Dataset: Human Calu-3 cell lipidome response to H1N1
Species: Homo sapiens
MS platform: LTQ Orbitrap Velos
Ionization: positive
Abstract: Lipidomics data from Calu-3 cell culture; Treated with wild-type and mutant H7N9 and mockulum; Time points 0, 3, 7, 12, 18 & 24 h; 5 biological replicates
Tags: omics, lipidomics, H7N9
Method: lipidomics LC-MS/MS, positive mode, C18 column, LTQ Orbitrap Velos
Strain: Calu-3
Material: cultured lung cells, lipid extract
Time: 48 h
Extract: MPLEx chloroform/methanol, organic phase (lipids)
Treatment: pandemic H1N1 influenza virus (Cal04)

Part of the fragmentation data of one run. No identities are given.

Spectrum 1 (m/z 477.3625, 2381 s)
{"mz_array": [184.147,254.918,269.243,298.234,301.187,307.170,337.288,346.188,346.807,355.195,365.217,373.430,395.315,400.401,401.355,403.243,414.266,417.315,418.174,419.270,420.431,433.321,435.248,441.306,459.360,460.304,460.965,468.747], "intensity_array": [0.053,0.081,0.054,0.056,0.056,0.044,0.074,0.059,0.048,0.076,0.050,0.044,0.078,0.059,0.049,0.067,0.073,0.105,0.050,0.069,0.076,0.089,0.139,0.106,1.000,0.911,0.097,0.260]}

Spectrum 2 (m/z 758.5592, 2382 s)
{"mz_array": [184.029,265.087,281.063,282.177,298.943,341.122,355.100,415.217,429.142,430.053,496.212,503.100,504.227,569.413,573.584,577.342,617.664,618.822,673.481,674.234,698.408,699.582,702.388,713.473,716.712,723.534,740.589,741.449], "intensity_array": [1.000,0.032,0.306,0.053,0.024,0.080,0.054,0.032,0.223,0.048,0.034,0.354,0.100,0.025,0.029,0.027,0.120,0.025,0.099,0.029,0.040,0.138,0.029,0.026,0.032,0.029,0.264,0.107]}

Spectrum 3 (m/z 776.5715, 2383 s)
{"mz_array": [183.963,438.185,448.470,465.571,492.468,496.451,570.672,591.616,593.412,594.878,635.357,646.704,652.766,671.491,683.387,695.300,702.423,713.578,716.133,716.898,717.653,718.589,731.837,733.667,737.503,758.646,759.502,776.575], "intensity_array": [0.737,0.079,0.063,0.075,0.071,0.090,0.076,0.686,0.069,0.052,0.160,0.066,0.123,0.061,0.069,0.064,0.066,0.071,0.159,0.165,0.135,0.080,0.068,0.146,0.055,1.000,0.331,0.708]}

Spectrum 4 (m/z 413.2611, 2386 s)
{"mz_array": [111.028,129.030,130.923,179.028,207.016,209.263,251.237,255.202,269.149,273.193,287.241,301.170,302.187,303.267,313.285,321.309,325.191,328.863,339.357,354.131,355.225,367.295,370.198,371.330,377.122,394.413,395.297,396.314], "intensity_array": [0.032,0.074,0.028,0.025,0.041,0.034,0.026,0.311,0.379,0.186,0.050,0.441,0.037,0.078,0.064,0.093,0.061,0.026,0.085,0.034,0.101,0.122,0.023,0.024,0.076,0.061,1.000,0.091]}

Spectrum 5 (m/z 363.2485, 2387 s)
{"mz_array": [99.104,148.914,194.945,225.160,246.205,247.071,265.139,302.715,303.371,305.231,307.209,317.348,319.233,321.168,345.301,346.313,355.169], "intensity_array": [0.246,0.141,0.056,0.029,0.038,1.000,0.124,0.037,0.022,0.031,0.051,0.040,0.048,0.025,0.253,0.025,0.033]}

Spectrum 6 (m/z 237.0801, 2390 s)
{"mz_array": [116.966,134.977,152.987,195.033,237.081], "intensity_array": [1.000,0.103,0.030,0.809,0.027]}

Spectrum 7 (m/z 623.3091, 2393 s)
{"mz_array": [241.154,242.227,271.181,272.296,273.189,280.128,281.183,335.171,336.093,337.313,426.376,433.146,434.145,435.219,455.222,509.380,510.248,511.289,563.466,565.366,566.277,567.331,593.367,605.500,606.387], "intensity_array": [0.030,0.039,0.052,0.044,0.035,0.038,0.022,0.037,0.078,0.050,0.024,0.020,0.031,0.026,0.021,0.024,0.129,0.224,0.023,0.040,0.260,1.000,0.021,0.042,0.023]}

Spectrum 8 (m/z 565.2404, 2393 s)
{"mz_array": [104.106,117.008,147.018,147.115,159.078,165.029,171.135,175.013,193.039,195.033,213.160,215.140,223.048,241.059,243.171,251.043,271.201,279.110,297.120,307.105,321.024,335.173,363.168,377.086,397.054,453.117,509.177,565.238], "intensity_array": [0.084,0.899,0.357,0.193,0.155,0.097,0.087,0.099,0.058,0.064,0.078,0.336,1.000,0.131,0.079,0.176,0.442,0.530,0.133,0.285,0.334,0.115,0.178,0.365,0.228,0.371,0.420,0.796]}

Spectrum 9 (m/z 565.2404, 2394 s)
{"mz_array": [215.136,271.198,278.990,335.109,363.306,371.053,397.110,423.802,453.203,476.984,480.033,505.236,507.331,509.187,510.010,529.266,535.392,546.498,547.376,548.405], "intensity_array": [0.029,0.080,0.041,0.136,0.026,0.089,0.024,0.021,0.062,0.020,0.024,0.038,0.033,1.000,0.033,0.023,0.029,0.062,0.198,0.125]}

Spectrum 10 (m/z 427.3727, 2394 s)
{"mz_array": [97.100,97.950,101.058,111.043,129.053,147.064,164.916,210.987,228.998,263.056,265.071,269.209,279.085,281.064,295.085,295.151,326.355,342.343,370.245], "intensity_array": [0.021,0.025,0.516,1.000,0.672,0.078,0.031,0.050,0.047,0.027,0.060,0.066,0.048,0.041,0.020,0.023,0.020,0.020,0.024]}

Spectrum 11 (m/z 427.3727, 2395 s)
{"mz_array": [111.057,129.010,141.140,269.145,287.179,409.218,410.252], "intensity_array": [0.065,0.108,0.024,1.000,0.250,0.088,0.036]}

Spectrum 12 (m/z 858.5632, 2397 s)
{"mz_array": [184.071,457.133,464.348,478.504,558.241,582.367,585.265,594.594,598.568,619.450,646.450,658.811,673.594,674.473,695.296,726.732,753.706,757.930,771.528,773.823,798.438,799.677,800.541,823.802,839.544,840.742,841.626,858.573], "intensity_array": [0.770,0.148,0.118,0.080,0.064,0.080,0.079,0.180,0.212,0.094,0.195,0.289,0.995,0.064,0.109,0.101,0.098,0.126,0.906,0.206,0.330,0.287,0.118,0.074,0.083,0.204,0.833,1.000]}

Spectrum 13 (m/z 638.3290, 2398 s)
{"mz_array": [117.068,131.084,153.871,193.083,250.972,290.889,296.179,312.298,353.176,399.316,471.139,507.513,526.184,527.227,582.244,582.833,583.239,597.456,632.279], "intensity_array": [0.086,0.064,0.066,0.054,0.058,0.061,0.068,0.085,0.094,0.073,0.062,0.057,0.085,0.435,0.235,0.056,1.000,0.076,0.084]}

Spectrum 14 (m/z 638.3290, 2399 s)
{"mz_array": [323.221,413.418,433.082,439.367,480.521,485.507,517.341,519.294,520.026,525.035,527.350,547.673,554.083,554.924,559.364,579.687,582.433,583.374,594.938,603.552,609.509,611.100,613.362,621.159,622.287,623.219], "intensity_array": [0.022,0.031,0.042,0.024,0.022,0.027,0.089,0.030,0.020,0.022,0.021,0.025,0.033,0.021,0.021,0.043,0.238,1.000,0.032,0.038,0.030,0.061,0.021,0.306,0.362,0.043]}

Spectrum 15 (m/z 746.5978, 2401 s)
{"mz_array": [183.984,185.057,339.239,547.407,605.595,661.333,686.084,687.289,703.304,728.817,729.576,738.216,746.602], "intensity_array": [1.000,0.021,0.035,0.074,0.236,0.020,0.023,0.031,0.048,0.088,0.119,0.022,0.043]}

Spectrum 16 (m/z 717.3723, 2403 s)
{"mz_array": [161.093,163.109,177.088,179.104,184.070,185.074,217.155,219.171,220.091,263.098,482.184], "intensity_array": [0.043,0.140,0.080,0.070,0.345,0.033,0.269,1.000,0.027,0.032,0.059]}

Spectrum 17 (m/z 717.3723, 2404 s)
{"mz_array": [179.106,184.036,203.085,217.151,219.133,225.245,341.212,482.178,483.815,484.471,503.454,522.355,562.549,575.544,576.946,588.355,619.569,643.342,644.295,656.702,657.492,661.360,671.547,673.573,681.432,699.297,700.479,708.812], "intensity_array": [0.077,0.292,0.081,0.567,0.276,0.079,0.053,0.542,0.093,0.053,0.129,0.226,0.050,0.058,0.122,0.077,0.141,0.054,0.352,0.059,0.066,0.082,0.052,0.119,0.054,1.000,0.384,0.065]}

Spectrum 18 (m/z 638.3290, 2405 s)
{"mz_array": [311.236,439.032,526.290,578.380,581.291,582.266,620.295,621.357,621.970,629.481], "intensity_array": [0.020,0.028,0.031,0.049,0.148,1.000,0.055,0.878,0.032,0.022]}

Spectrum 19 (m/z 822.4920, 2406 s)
{"mz_array": [386.147,604.337,763.656,766.434], "intensity_array": [0.299,1.000,0.021,0.022]}

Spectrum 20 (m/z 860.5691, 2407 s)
{"mz_array": [100.911,184.071,185.074,207.996,208.101,211.149,252.265,264.265,281.179,433.001,504.128,517.400,518.484,562.546,657.256,735.894,742.249,761.820,773.499], "intensity_array": [0.038,1.000,0.097,0.090,0.037,0.042,0.103,0.682,0.042,0.045,0.038,0.044,0.112,0.042,0.043,0.045,0.044,0.044,0.285]}

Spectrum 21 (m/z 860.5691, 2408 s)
{"mz_array": [184.181,221.166,339.250,419.771,453.267,506.487,518.536,536.607,537.349,600.624,643.386,662.466,675.627,679.110,682.506,686.498,688.691,698.851,740.770,772.498,773.603,775.643,778.728,800.721,802.542,824.738,842.374,843.767], "intensity_array": [0.047,0.047,0.066,0.053,0.066,0.096,0.362,0.279,0.068,0.073,0.086,0.083,0.376,0.045,0.049,0.059,0.069,0.056,0.066,0.049,1.000,0.058,0.059,0.107,0.060,0.057,0.210,0.056]}

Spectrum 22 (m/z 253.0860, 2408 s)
{"mz_array": [95.084,97.100,98.983,108.925,109.100,116.966,121.099,123.078,123.115,126.935,132.961,133.100,135.116,138.990,147.044,150.953,150.971,168.981,172.024,181.064,192.999,195.033,197.116,211.027,229.920,235.164,235.201,239.916], "intensity_array": [0.100,0.053,0.047,0.671,0.075,0.500,0.044,0.035,0.065,0.105,0.294,0.040,0.042,0.039,0.028,0.199,0.051,1.000,0.030,0.027,0.156,0.428,0.060,0.076,0.321,0.069,0.081,0.108]}

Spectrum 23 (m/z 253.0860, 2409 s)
{"mz_array": [59.079,123.100,125.077,141.171,143.052,155.136,167.146,168.947,175.112,177.060,193.061,195.023,196.107,197.146,207.244,209.188,211.025,217.235,235.129], "intensity_array": [0.288,0.051,0.022,0.023,0.021,0.042,0.025,0.093,0.073,0.107,0.427,1.000,0.044,0.030,0.076,0.040,0.841,0.138,0.710]}

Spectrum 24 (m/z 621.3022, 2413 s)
{"mz_array": [377.090,509.211,565.250,565.888,591.307], "intensity_array": [0.044,0.140,1.000,0.034,0.040]}

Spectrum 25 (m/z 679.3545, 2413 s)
{"mz_array": [184.071,222.958,335.244,394.191,403.263,405.384,406.284,430.151,447.456,493.447,528.696,537.687,561.362,580.628,581.734,592.424,594.313,603.437,619.359,620.363,621.405,622.388,643.260,644.439,647.860,660.583,661.489,662.514], "intensity_array": [0.281,0.081,0.054,0.051,0.059,0.057,0.054,0.076,0.051,0.068,0.051,0.144,0.201,0.071,0.086,0.064,0.174,0.049,0.164,0.110,0.114,0.068,0.082,0.095,0.074,0.147,1.000,0.548]}

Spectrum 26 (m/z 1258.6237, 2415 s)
{"mz_array": [660.868,801.396,844.323,900.352,903.620,1035.525,1138.525,1157.481,1199.772,1200.645,1236.447,1240.268,1241.005,1242.259], "intensity_array": [0.151,0.402,0.244,0.400,1.000,0.415,0.887,0.418,0.491,0.687,0.763,0.768,0.509,0.563]}

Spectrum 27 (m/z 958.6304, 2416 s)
{"mz_array": [590.241,592.191,602.356,618.839,621.421,630.518,662.607,682.557,686.726,713.453,809.499,810.642,815.558,818.402,837.963,838.881,871.118,871.790,873.454,879.113,882.621,898.247,899.153,901.756,914.169,923.773,940.704,949.567], "intensity_array": [0.246,0.114,0.119,0.129,1.000,0.136,0.143,0.141,0.194,0.136,0.188,0.144,0.122,0.189,0.164,0.144,0.248,0.211,0.505,0.114,0.117,0.167,0.210,0.204,0.132,0.288,0.216,0.362]}

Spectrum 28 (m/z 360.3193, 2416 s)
{"mz_array": [91.053,95.085,118.902,119.084,161.020,229.920,234.035,240.265,264.142,268.296,269.960,271.959,277.783,303.072,304.077,304.938,320.850,330.846], "intensity_array": [0.472,0.085,0.079,1.000,0.059,0.152,0.082,0.200,0.070,0.778,0.168,0.085,0.067,0.111,0.485,0.077,0.943,0.177]}

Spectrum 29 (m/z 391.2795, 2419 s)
{"mz_array": [113.043,148.939,166.945,261.030,279.045,373.331], "intensity_array": [0.280,0.791,0.134,0.251,1.000,0.056]}

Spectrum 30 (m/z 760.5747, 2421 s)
{"mz_array": [183.983,184.915,281.086,496.334,522.369,575.591,619.640,742.529,743.350], "intensity_array": [1.000,0.034,0.022,0.022,0.119,0.091,0.076,0.187,0.048]}
